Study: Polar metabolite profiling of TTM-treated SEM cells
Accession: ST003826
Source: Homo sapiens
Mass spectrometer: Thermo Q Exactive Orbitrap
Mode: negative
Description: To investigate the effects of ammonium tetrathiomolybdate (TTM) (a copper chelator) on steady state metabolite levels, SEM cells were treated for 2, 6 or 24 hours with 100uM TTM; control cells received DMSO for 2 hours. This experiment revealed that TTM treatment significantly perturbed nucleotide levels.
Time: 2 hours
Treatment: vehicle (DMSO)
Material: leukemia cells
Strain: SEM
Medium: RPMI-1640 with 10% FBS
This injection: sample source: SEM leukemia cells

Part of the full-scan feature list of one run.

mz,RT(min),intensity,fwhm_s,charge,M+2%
329.111,9.56,1.2e6,11,-,-
202.035,9.56,1.2e6,16,-,-
326.109,9.56,6.5e5,24,-,-
203.056,9.56,5.7e5,11,-,-
276.053,9.56,5.4e5,12,-,-
285.061,9.56,3.9e5,44,-,-
277.072,9.56,3.4e5,8,-,-
237.040,9.56,2.8e5,15,-,-
227.019,9.57,1.5e6,22,-,-
308.079,9.57,8.3e5,13,-,-
401.072,9.57,6.7e5,29,-,-
168.043,9.57,5.3e5,38,-,-
343.067,9.57,5.2e5,26,-,-
297.025,9.57,4.8e5,70,-,-
373.077,9.57,4.7e5,20,-,-
280.067,9.57,4.3e5,22,-,-
140.035,9.57,4.2e5,66,-,-
208.025,9.57,3.6e5,40,-,-
222.033,9.57,3.3e5,14,-,-
130.051,9.59,2.2e6,10,-,-
267.014,9.59,1.2e6,17,-,-
155.035,9.59,1.1e6,44,-,-
218.067,9.59,8.5e5,20,-,-
167.035,9.59,6.2e5,65,-,-
327.035,9.59,6.0e5,70,-,-
152.012,9.59,4.5e5,35,-,-
281.030,9.59,4.5e5,75,-,-
122.985,9.59,4.4e5,24,-,-
303.081,9.59,4.3e5,9,-,-
278.088,9.59,4.3e5,51,-,-
318.046,9.59,3.2e5,24,-,-
244.059,9.61,2.8e6,41,-,-
131.035,9.61,1.5e6,18,-,-
115.040,9.61,1.2e6,88,-,-
320.070,9.61,6.3e5,23,-,-
408.114,9.61,4.4e5,24,-,-
78.959,9.61,4.4e5,43,-,-
199.170,9.61,4.0e5,77,-,-
118.051,9.61,3.9e5,21,-,-
159.030,9.63,2.4e6,12,-,-
213.040,9.63,7.8e5,24,-,-
306.064,9.63,5.8e5,20,-,-
394.070,9.63,4.5e5,44,-,-
238.035,9.63,4.1e5,24,-,-
447.077,9.63,4.0e5,33,-,-
423.114,9.63,4.0e5,29,-,-
108.045,9.63,3.7e5,10,-,-
156.030,9.63,3.4e5,10,-,-
361.041,9.63,3.2e5,20,-,-
178.992,9.63,3.1e5,118,-,-
334.076,9.65,3.4e6,81,-,-
234.061,9.65,2.9e6,39,1,-
403.051,9.65,1.2e6,15,-,-
345.046,9.65,9.5e5,48,-,-
143.035,9.65,7.1e5,22,-,-
237.004,9.65,4.6e5,32,-,-
169.050,9.65,4.4e5,28,-,-
310.056,9.65,3.9e5,22,-,-
109.040,9.65,2.5e5,17,-,-
118.004,9.65,2.3e5,13,-,-
271.056,9.67,1.2e6,16,-,-
214.035,9.67,9.3e5,73,-,-
96.009,9.67,3.6e5,50,-,-
106.022,9.67,3.6e5,9,-,-
399.057,9.67,3.6e5,54,-,-
220.082,9.67,3.3e5,10,-,-
135.945,9.67,2.9e5,66,-,-
338.072,9.67,2.9e5,20,-,-
406.099,9.67,2.9e5,8,-,-
163.073,9.67,2.7e5,8,-,-
249.025,9.67,2.7e5,10,-,-
137.040,9.69,2.3e6,10,-,-
300.049,9.69,3.2e5,8,-,-
251.024,9.71,7.0e5,12,-,-
525.036,9.71,5.7e5,16,-,-
135.049,9.71,4.7e5,13,-,-
398.053,9.73,9.4e5,17,-,-
686.123,9.73,8.4e5,16,-,-
272.054,9.73,7.0e5,13,-,-
166.014,9.73,6.0e5,26,-,-
334.058,9.73,5.8e5,10,-,-
435.059,9.73,3.9e5,14,-,-
201.030,9.73,3.3e5,8,-,-
397.057,9.73,3.2e5,12,-,-
365.053,9.75,3.7e6,13,1,-
334.049,9.75,2.8e6,18,-,-
363.037,9.75,2.0e6,18,1,-
333.027,9.75,1.5e6,12,-,-
465.068,9.75,1.4e6,12,-,-
364.057,9.75,9.3e5,14,-,-
461.074,9.75,8.8e5,14,-,-
447.058,9.75,8.3e5,18,-,-
290.059,9.75,6.1e5,36,-,-
412.034,9.75,4.7e5,14,-,-
477.068,9.75,4.4e5,28,-,-
290.088,9.75,3.6e5,21,-,-
138.986,9.75,2.6e5,22,-,-
425.002,9.77,2.3e6,12,1,-
232.046,9.77,1.3e6,31,-,-
113.024,9.77,9.3e5,68,-,-
362.041,9.77,5.9e5,15,-,-
294.993,9.77,5.6e5,13,-,-
143.071,9.77,3.3e5,88,-,-
361.057,9.77,3.1e5,8,-,-
218.038,9.77,2.8e5,10,-,-
276.987,9.77,2.7e5,9,-,-
171.066,9.77,2.4e5,54,-,-
374.086,9.79,1.2e6,14,-,-
362.053,9.79,1.0e6,10,-,-
144.030,9.79,4.8e5,28,-,-
209.009,9.79,3.6e5,36,-,-
200.997,9.79,3.1e5,74,-,-
422.003,9.79,3.1e5,8,-,-
523.073,9.79,2.6e5,9,-,-
406.992,9.79,2.5e5,6,-,-
171.006,9.81,3.0e6,13,-,-
118.998,9.81,1.2e6,12,-,-
566.113,9.81,1.1e6,12,-,-
332.062,9.81,1.1e6,46,-,-
189.004,9.81,3.1e5,25,-,-
439.109,9.82,3.7e6,56,-,-
405.028,9.82,2.0e6,13,1,-
390.036,9.82,1.3e6,10,-,-
213.001,9.82,8.3e5,15,-,-
72.993,9.82,8.2e5,14,-,-
383.046,9.82,6.5e5,10,-,-
502.981,9.82,5.1e5,8,-,-
493.063,9.82,4.7e5,16,-,-
354.046,9.82,3.4e5,17,-,-
464.072,9.82,3.0e5,8,-,-
393.104,9.82,2.8e5,8,-,-
319.030,9.84,1.8e6,16,-,-
181.014,9.84,9.0e5,48,-,-
126.019,9.84,6.7e5,33,-,-
428.026,9.84,3.6e5,10,-,-
588.094,9.84,3.3e5,12,-,-
341.109,9.84,3.2e5,12,-,-
273.072,9.84,3.1e5,9,-,-
217.016,9.84,2.7e5,7,-,-
185.009,9.86,2.3e6,23,-,-
230.030,9.86,1.4e6,18,-,-
363.073,9.86,1.3e6,15,-,-
183.012,9.86,4.2e5,39,-,-
197.982,9.86,3.1e5,13,-,-
346.056,9.86,2.5e5,9,-,-
438.105,9.86,2.5e5,6,-,-
97.029,9.88,6.2e5,13,-,-
291.083,9.88,3.8e5,63,-,-
381.542,9.88,3.3e5,9,-,-
266.088,9.88,2.8e5,25,-,-
467.104,9.88,2.6e5,13,-,-
427.025,9.90,6.1e5,22,-,-
125.024,9.92,2.7e6,17,-,-
119.035,9.92,1.7e6,15,-,-
285.025,9.92,1.2e6,46,-,-
440.112,9.92,7.9e5,51,-,-
188.028,9.92,6.7e5,36,-,-
481.039,9.92,5.2e5,21,2,-
469.119,9.92,5.2e5,21,-,-
338.089,9.92,4.9e5,21,-,-
469.083,9.92,4.0e5,18,-,-
124.040,9.92,3.7e5,119,-,-
466.100,9.92,2.4e5,8,-,-
360.093,9.92,2.2e5,6,-,-
223.045,9.94,3.3e6,15,1,-
329.051,9.94,1.7e6,24,1,-
279.052,9.94,1.4e6,9,-,-
375.074,9.94,1.3e6,16,-,-
160.025,9.94,8.6e5,16,-,-
111.045,9.94,6.8e5,14,-,-
88.040,9.94,5.6e5,31,-,-
265.075,9.94,4.1e5,29,-,-
368.062,9.94,3.5e5,67,-,-
157.087,9.96,3.0e5,20,-,-
123.045,9.96,2.8e5,22,-,-
151.040,9.96,2.6e5,14,-,-
385.041,9.96,2.4e5,18,-,-
204.051,9.98,1.5e6,25,-,-
220.046,9.98,9.7e5,24,-,-
145.050,9.98,6.9e5,18,-,-
268.030,9.98,5.5e5,17,-,-
212.056,9.98,3.0e5,24,-,-
86.025,9.98,2.9e5,38,-,-
264.072,10.00,3.8e6,29,-,-
133.014,10.00,3.6e6,12,-,-
222.061,10.00,3.3e6,20,1,-
275.060,10.00,2.5e6,18,1,-
357.046,10.00,1.9e6,22,1,-
256.046,10.00,1.5e6,21,-,-
303.035,10.00,1.4e6,24,-,-
276.072,10.00,1.1e6,28,-,-
353.072,10.00,9.7e5,32,-,-
442.120,10.00,6.8e5,14,-,-
228.015,10.00,6.5e5,17,-,-
98.025,10.00,5.2e5,37,-,-
253.035,10.00,4.1e5,83,-,-
370.078,10.00,4.0e5,51,-,-
390.104,10.00,3.8e5,22,-,-
378.065,10.00,3.2e5,14,-,-
163.113,10.00,2.9e5,33,-,-
191.056,10.00,2.9e5,22,-,-
398.072,10.00,2.9e5,15,-,-
329.120,10.00,2.6e5,8,-,-
227.201,10.00,2.5e5,13,-,-
130.022,10.00,2.4e5,22,-,-
339.035,10.00,2.4e5,7,-,-
446.093,10.00,2.3e5,9,-,-
323.028,10.00,2.3e5,9,-,-
287.040,10.02,2.1e6,29,1,-
414.067,10.02,1.6e6,46,1,-
337.105,10.02,1.5e6,17,-,-
302.533,10.02,1.1e6,14,-,-
347.122,10.02,8.2e5,15,-,-
351.102,10.02,7.1e5,14,-,-
248.077,10.02,6.8e5,28,-,-
348.056,10.02,5.0e5,15,-,-
213.004,10.02,3.6e5,17,-,-
464.104,10.02,2.7e5,8,-,-
434.094,10.02,2.6e5,30,-,-
286.056,10.04,8.8e5,18,-,-
375.093,10.04,4.0e5,14,-,-
336.109,10.04,3.8e5,16,-,-
427.109,10.04,3.5e5,18,-,-
333.082,10.04,3.2e5,25,-,-
404.083,10.04,2.9e5,68,-,-
165.053,10.04,2.5e5,13,-,-
203.067,10.04,2.1e5,9,-,-
336.074,10.05,1.8e6,12,-,-
321.064,10.05,1.6e6,16,-,-
423.078,10.05,1.4e6,24,-,-
359.062,10.05,9.7e5,25,-,-
428.064,10.05,5.6e5,16,-,-
613.141,10.05,4.7e5,13,-,-
258.038,10.05,4.1e5,9,-,-
406.099,10.05,3.4e5,15,-,-
361.017,10.05,3.2e5,5,-,-
441.088,10.05,2.9e5,12,-,-
479.103,10.05,2.4e5,16,-,-
296.041,10.05,2.3e5,17,-,-
228.051,10.07,3.5e6,17,1,-
290.051,10.07,1.9e6,16,1,-
219.014,10.07,1.2e6,27,-,-
176.056,10.07,8.1e5,32,-,-
303.072,10.07,7.9e5,50,-,-
73.029,10.07,6.8e5,17,-,-
163.017,10.07,6.4e5,32,-,-
186.038,10.07,6.2e5,20,-,-
284.041,10.07,5.6e5,53,-,-
335.078,10.07,5.1e5,13,-,-
435.095,10.07,4.6e5,10,-,-
453.088,10.07,4.5e5,20,-,-
240.014,10.07,2.5e5,40,-,-
118.004,10.07,2.5e5,35,-,-
418.099,10.07,2.4e5,31,-,-
383.083,10.07,2.3e5,7,-,-
316.067,10.09,1.4e6,14,-,-
81.046,10.09,3.5e5,117,-,-
168.990,10.09,3.5e5,5,-,-
202.072,10.11,4.6e5,29,-,-
408.114,10.11,3.5e5,22,-,-
416.083,10.11,2.9e5,18,-,-
400.069,10.11,2.7e5,5,-,-
170.046,10.11,2.3e5,34,-,-
252.072,10.13,2.1e6,17,1,-
294.083,10.13,4.8e5,36,-,-
218.038,10.13,3.7e5,21,-,-
438.125,10.13,2.9e5,22,-,-
340.067,10.13,2.6e5,29,-,-
331.030,10.13,2.3e5,12,-,-
278.051,10.13,2.2e5,12,-,-
279.052,10.15,3.3e6,5,-,-
280.067,10.15,2.5e6,13,1,-
250.056,10.15,2.2e6,24,-,-
363.056,10.15,2.1e6,17,-,-
193.014,10.15,1.2e6,12,-,-
307.030,10.15,6.1e5,29,-,-
386.072,10.15,5.4e5,51,-,-
225.040,10.15,5.2e5,20,-,-
425.093,10.15,4.0e5,43,-,-
392.083,10.15,3.1e5,32,-,-
159.066,10.15,2.8e5,24,-,-
447.077,10.15,2.8e5,47,-,-
259.984,10.15,2.6e5,7,-,-
210.004,10.15,2.6e5,12,-,-
318.046,10.15,2.5e5,9,-,-
190.072,10.15,2.5e5,17,-,-
123.902,10.15,2.4e5,29,-,-
341.072,10.17,1.8e6,28,-,-
189.040,10.17,1.7e6,16,-,-
291.072,10.17,1.4e6,9,-,-
185.045,10.17,5.7e5,68,-,-
230.066,10.17,4.7e5,48,-,-
103.040,10.17,3.1e5,25,-,-
433.062,10.17,2.7e5,14,-,-
308.062,10.17,2.3e5,24,-,-
220.082,10.17,2.3e5,7,-,-
379.069,10.19,5.3e5,9,-,-
350.089,10.19,4.7e5,22,-,-
380.064,10.21,1.7e6,12,1,-
177.040,10.23,3.3e6,24,-,-
384.057,10.23,3.1e6,20,1,-
111.008,10.23,8.7e5,17,-,-
444.058,10.23,7.2e5,19,1,-
243.014,10.23,5.9e5,22,-,-
360.093,10.23,2.4e5,15,-,-
109.040,10.23,2.2e5,14,-,-
393.048,10.25,3.6e5,12,-,-
347.040,10.25,2.8e5,14,-,-
247.030,10.25,2.6e5,10,-,-
473.077,10.25,2.4e5,8,-,-
322.980,10.25,2.3e5,21,-,-
277.019,10.25,2.2e5,22,-,-
101.024,10.27,1.6e6,27,-,-
282.082,10.27,1.1e6,15,-,-
215.067,10.27,3.3e5,12,-,-
501.072,10.27,3.1e5,16,-,-
620.085,10.27,2.6e5,9,-,-
497.058,10.29,2.8e5,13,-,-
228.996,10.30,1.5e6,19,-,-
157.087,10.30,2.6e5,94,-,-
423.057,10.30,2.3e5,7,-,-
390.080,10.30,2.1e5,9,-,-
437.018,10.32,2.8e6,13,1,-
118.051,10.32,6.8e5,19,-,-
499.056,10.32,4.7e5,13,-,-
310.988,10.32,4.5e5,17,-,-
507.042,10.32,3.4e5,15,-,-
266.998,10.32,2.8e5,34,-,-
534.969,10.32,2.7e5,8,-,-
178.043,10.32,2.7e5,22,-,-
252.998,10.32,2.2e5,16,-,-
248.972,10.32,2.2e5,25,-,-
260.041,10.34,2.0e6,20,-,-
419.046,10.34,1.1e6,15,-,-
118.998,10.34,7.6e5,19,-,-
598.102,10.34,6.3e5,13,1,-
438.982,10.34,5.0e5,14,-,-
456.992,10.34,4.7e5,13,-,-
480.982,10.34,4.3e5,19,-,-
189.021,10.34,3.4e5,14,-,-
453.993,10.34,3.1e5,8,-,-
509.058,10.34,2.9e5,16,-,-
244.970,10.34,2.1e5,12,-,-
204.999,10.34,2.0e5,17,-,-
459.000,10.36,6.0e5,13,-,-
207.005,10.36,5.0e5,12,-,-
452.993,10.36,4.0e5,10,-,-
535.073,10.36,2.6e5,17,-,-
413.057,10.38,4.5e5,12,-,-
233.030,10.40,2.1e6,55,-,-
245.971,10.40,1.9e6,20,1,-
312.093,10.40,8.6e5,21,-,-
97.029,10.40,6.4e5,13,-,-
163.030,10.40,3.4e5,42,-,-
251.040,10.42,2.7e6,36,1,-
261.109,10.42,4.0e5,13,-,-
307.047,10.44,3.7e6,5,-,-
381.048,10.44,3.5e6,5,-,-
350.041,10.44,3.3e6,5,-,-
364.990,10.44,2.8e6,5,1,-
308.068,10.44,2.1e6,5,-,-
602.986,10.44,1.7e6,8,-,-
259.984,10.44,1.6e6,5,-,-
426.937,10.44,1.5e6,5,-,-
337.058,10.44,1.3e6,6,-,-
302.051,10.44,1.2e6,21,-,-
276.987,10.44,1.1e6,6,-,-
295.885,10.44,1.1e6,5,-,-
138.986,10.44,9.3e5,7,-,-
306.052,10.44,9.2e5,5,-,-
380.051,10.44,8.8e5,5,-,-
297.882,10.44,8.0e5,5,-,-
260.992,10.44,5.8e5,5,-,-
437.074,10.44,5.5e5,3,-,-
140.012,10.44,4.4e5,30,-,-
201.051,10.44,3.9e5,14,-,-
335.025,10.44,2.6e5,8,-,-
451.089,10.44,2.2e5,8,-,-
388.089,10.44,2.1e5,13,-,-
154.981,10.44,2.0e5,12,-,-
259.022,10.46,1.1e6,15,-,-
225.004,10.46,8.1e5,13,-,-
127.040,10.46,7.4e5,14,-,-
373.041,10.46,6.4e5,28,-,-
407.083,10.48,1.3e6,28,-,-
253.056,10.48,8.0e5,14,-,-
313.020,10.48,6.7e5,19,-,-
306.083,10.48,5.6e5,47,-,-
349.040,10.48,3.7e5,21,-,-
210.004,10.48,2.8e5,16,-,-
356.062,10.48,2.6e5,25,-,-
259.056,10.48,2.2e5,7,-,-
234.033,10.48,2.1e5,23,-,-
337.041,10.50,7.3e5,24,-,-
568.092,10.50,2.6e5,10,-,-
428.989,10.50,2.2e5,5,-,-
333.059,10.52,1.0e6,13,-,-
407.008,10.52,9.5e5,12,-,-
350.053,10.52,3.7e5,7,-,-
199.990,10.52,2.3e5,12,-,-
